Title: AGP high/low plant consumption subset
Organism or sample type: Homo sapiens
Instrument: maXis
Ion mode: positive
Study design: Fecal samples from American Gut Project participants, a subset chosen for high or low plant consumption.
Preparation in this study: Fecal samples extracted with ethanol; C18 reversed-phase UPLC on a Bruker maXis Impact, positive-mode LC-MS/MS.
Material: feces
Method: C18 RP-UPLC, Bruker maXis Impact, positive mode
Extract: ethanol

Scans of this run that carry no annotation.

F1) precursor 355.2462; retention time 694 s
       m/z          I
   79.0537          8
  103.8745         11
  157.0264          5
  299.0152         13
  313.1774          7
  317.2391         11
  330.8125         10
  353.2298          8
  353.2531         10
  353.3013         13
  355.2435        100

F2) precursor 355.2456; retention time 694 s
       m/z          I
  121.0400         10
  177.1250          7
  187.0369         10
  275.8173          7
  297.1080         10
  298.8863          3
  330.0050          4
  330.7462          9
  331.1984         12
  332.1306          8
  353.1479          7
  353.1974         18
  353.2682         17
  355.2459        100

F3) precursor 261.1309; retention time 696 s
       m/z          I
  180.1533          8
  218.8660          6
  235.8648          5
  238.8776          8
  241.8593          7
  259.1203         12
  261.1310        100

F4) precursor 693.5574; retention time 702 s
       m/z          I
   97.1036          5
  155.0963          3
  266.2822          3
  284.2973          3
  308.2981          7
  321.2316          3
  321.6825          3
  326.3033         13
  327.3106          6
  534.5374          9
  552.5366        100
  553.5402         28
  554.5403          5
  691.6018          3

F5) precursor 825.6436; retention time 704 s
       m/z          I
  138.0514          2
  200.0839          2
  256.2250          2
  257.2578          2
  262.0946          3
  262.2603          2
  283.2638         12
  284.2665          9
  307.1899          2
  508.2748          2
  808.6525          2
  821.7061          4
  823.6490          2
  825.6400        100

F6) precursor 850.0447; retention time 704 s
       m/z          I
   89.0611          9
   95.0876         16
  131.0868         10
  171.1445          9
  187.1543          9
  204.0923          8
  212.9132         15
  245.9356         11
  563.9637         19
  675.9938         16
  803.4175          8
  808.0043        100
  808.9954         22
  850.0449         10

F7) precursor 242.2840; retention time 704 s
       m/z          I
   96.0760         11
  135.1078          8
  170.0791          8
  183.1415          8
  242.2826        100

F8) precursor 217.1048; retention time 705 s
       m/z          I
   93.0718          8
  154.0646          7
  169.9513          6
  190.8977          6
  197.1373          7
  198.1829          4
  215.0872          4
  217.1049        100

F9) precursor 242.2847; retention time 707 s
       m/z          I
   99.1231         11
  123.1151          5
  242.2825        100

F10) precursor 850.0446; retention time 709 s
       m/z          I
   87.0430         13
  212.9173         13
  215.1585          9
  243.9439         11
  246.9192         11
  248.9231         22
  284.2642         12
  583.9788          9
  675.9808         25
  688.6171          9
  807.9983        100
  809.0006         18
  846.7174         10
  850.0394         10

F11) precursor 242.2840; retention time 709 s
       m/z          I
  196.9069          6
  242.2826        100

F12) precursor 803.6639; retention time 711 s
       m/z          I
  236.2411          2
  252.2674          2
  255.2305         13
  256.2326          2
  264.2673         14
  283.2637        100
  284.2679         22
  311.2951         11
  312.3011          5
  327.2909          2
  602.5897          2
  603.6010          5
  620.5998          4
  782.6548          3

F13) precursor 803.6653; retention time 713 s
       m/z          I
  252.2736          2
  255.2316         11
  256.2314          1
  264.2670          5
  265.2716          2
  283.2634        100
  284.2659         14
  285.2681          3
  311.2938         11
  312.3022          2
  620.5959          3
  621.6043          2
  782.6496          1
  783.6579          3

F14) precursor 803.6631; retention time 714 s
       m/z          I
   85.1008          1
  252.2639          1
  253.2716          2
  255.2314         11
  256.2347          2
  264.2704          5
  283.2636        100
  284.2681         18
  285.2696          3
  311.2955         11
  312.2937          2
  620.5991          2
  783.6509          1

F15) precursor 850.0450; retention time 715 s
       m/z          I
  131.0885          8
  227.9239          8
  245.9331          7
  283.2615         23
  299.2108          8
  309.2792         13
  416.9446          8
  552.3619          7
  563.9661          8
  675.9344          8
  675.9831         17
  808.0044        100
  809.0042         20
  846.7056         10

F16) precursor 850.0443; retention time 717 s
       m/z          I
  117.0928         10
  145.0888          7
  180.0972          7
  222.8235          7
  243.9372          7
  245.9368          8
  283.2613         14
  309.2748         12
  353.3176          8
  543.9625         14
  675.9823         15
  807.9988        100
  809.0066         14
  847.7335         11

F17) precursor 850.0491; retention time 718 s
       m/z          I
   97.1016         10
  117.0946         11
  227.9282         15
  232.9242         10
  245.9327         19
  283.2672         34
  297.2779         10
  309.2785         30
  310.2805         12
  311.2955         14
  675.9817         13
  807.9996        100
  809.0060         19
  846.7079         22

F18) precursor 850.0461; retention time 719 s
       m/z          I
  175.1310          6
  175.9909          8
  212.9146          9
  245.9388         13
  283.2630         21
  297.2803          9
  309.2827         17
  313.2732          7
  675.9795          9
  807.9993        100
  809.0014         18
  846.6940          8
  847.7081          9
  850.0410          8

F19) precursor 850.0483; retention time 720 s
       m/z          I
   81.0692          9
  175.9884         19
  245.9363         13
  246.9209          9
  283.2635         17
  309.2780         10
  319.9327         10
  675.9846         13
  695.9801         10
  808.0010        100
  809.0018         11
  810.0095          8
  846.7101         19
  850.0517          9

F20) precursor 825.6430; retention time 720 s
       m/z          I
  138.0675          1
  255.2304          2
  283.2628         13
  284.2670          5
  285.2754          1
  309.2781          1
  311.2940          1
  312.2979          1
  569.3949          1
  570.4095          1
  821.6863          2
  822.6917          2
  825.6431        100

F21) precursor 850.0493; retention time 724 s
       m/z          I
  165.0944         10
  243.9441         10
  245.9378         18
  283.2658         21
  309.2831          9
  383.0478          9
  395.8166          9
  655.9731         10
  675.9668         10
  676.0012         11
  722.4146          9
  807.9995        100
  809.0060         29
  846.7045         10

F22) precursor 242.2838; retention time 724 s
       m/z          I
   85.0995         13
  223.1693         16
  242.2810        100

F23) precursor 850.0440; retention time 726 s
       m/z          I
  236.9666         18
  243.9417         12
  245.9368         23
  283.2658         16
  297.2662         11
  299.2606         10
  309.2828         18
  563.9555         10
  655.9725         14
  675.9881         10
  693.9898         18
  697.6265         10
  808.0008        100
  809.0087         21

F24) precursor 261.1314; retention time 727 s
       m/z          I
  203.8808          6
  242.0423          9
  254.8358          4
  256.9716          8
  259.2532          4
  261.1316        100

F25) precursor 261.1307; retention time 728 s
       m/z          I
  113.0951         10
  121.0993         13
  251.9188          7
  261.1294        100

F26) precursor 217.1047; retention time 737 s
       m/z          I
   80.9473         22
  215.0863          8
  217.1025        100

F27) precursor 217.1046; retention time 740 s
       m/z          I
   84.0837          9
   86.1007         12
  217.1053        100

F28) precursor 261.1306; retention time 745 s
       m/z          I
   80.9495         15
  132.0901         16
  220.9050         24
  220.9718          8
  236.8782         26
  244.1116         17
  249.9039         17
  250.0079          5
  254.8867         20
  254.9111         11
  261.1342        100

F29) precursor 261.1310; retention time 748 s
       m/z          I
  139.1114         14
  217.0439         10
  221.1118         12
  226.8922          7
  238.8872         15
  239.9660          7
  243.8902         10
  261.1318        100

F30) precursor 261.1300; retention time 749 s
       m/z          I
  188.9527         10
  208.8824         11
  225.8859          8
  231.8890          9
  237.9809         16
  259.2910         11
  261.1301        100

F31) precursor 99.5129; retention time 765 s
       m/z          I
   74.9342         10
   87.0047         65
   87.9871          6
   88.0047         29
   88.0272          5
   89.9057          8
   90.9485         17
   95.9004          6
   96.0097        100
   97.0090         55
   98.0016          9

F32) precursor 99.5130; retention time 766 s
       m/z          I
   87.0057         60
   88.0062         38
   89.0033         14
   90.9502          4
   96.0093        100
   96.9015          3
   97.0102         60

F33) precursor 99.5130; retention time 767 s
       m/z          I
   78.0007          8
   78.9960          6
   87.0058        100
   88.0058         32
   89.0054          3
   89.9512          4
   96.0100         52
   96.9837          5
   97.0100         87
   98.0072         11

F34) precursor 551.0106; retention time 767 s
       m/z          I
   95.0114         59
  115.9629        100
  117.9604         40
  133.9704         44
  247.9349         62
  431.5016         24
  453.9450         24
  471.9846         25
  480.9865         26
  481.9920         24
  527.9922         49
  529.9913         24
  536.9989         81
  537.4857         24

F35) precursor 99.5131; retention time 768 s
       m/z          I
   87.0044        100
   88.0045         31
   96.0094         49
   97.0099         74
   98.0070          5

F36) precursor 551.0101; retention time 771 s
       m/z          I
   95.0105         93
  115.9646         53
  117.9585         38
  133.9727         76
  247.9289         71
  424.9760         37
  471.9913         33
  480.9980         41
  481.4872         41
  486.3101         43
  498.4771         29
  526.9948         32
  527.9951         90
  536.9969        100

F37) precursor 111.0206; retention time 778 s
       m/z          I
   77.9969          4
   87.0052        100
   88.0064          7
   88.9522          5
   90.9488          2
   96.0101         88
   97.0098         26
   99.0144         18
   99.9474          5
  105.0148         25
  107.9353          2
  108.0117          2
  108.1022          3
  108.9607          4
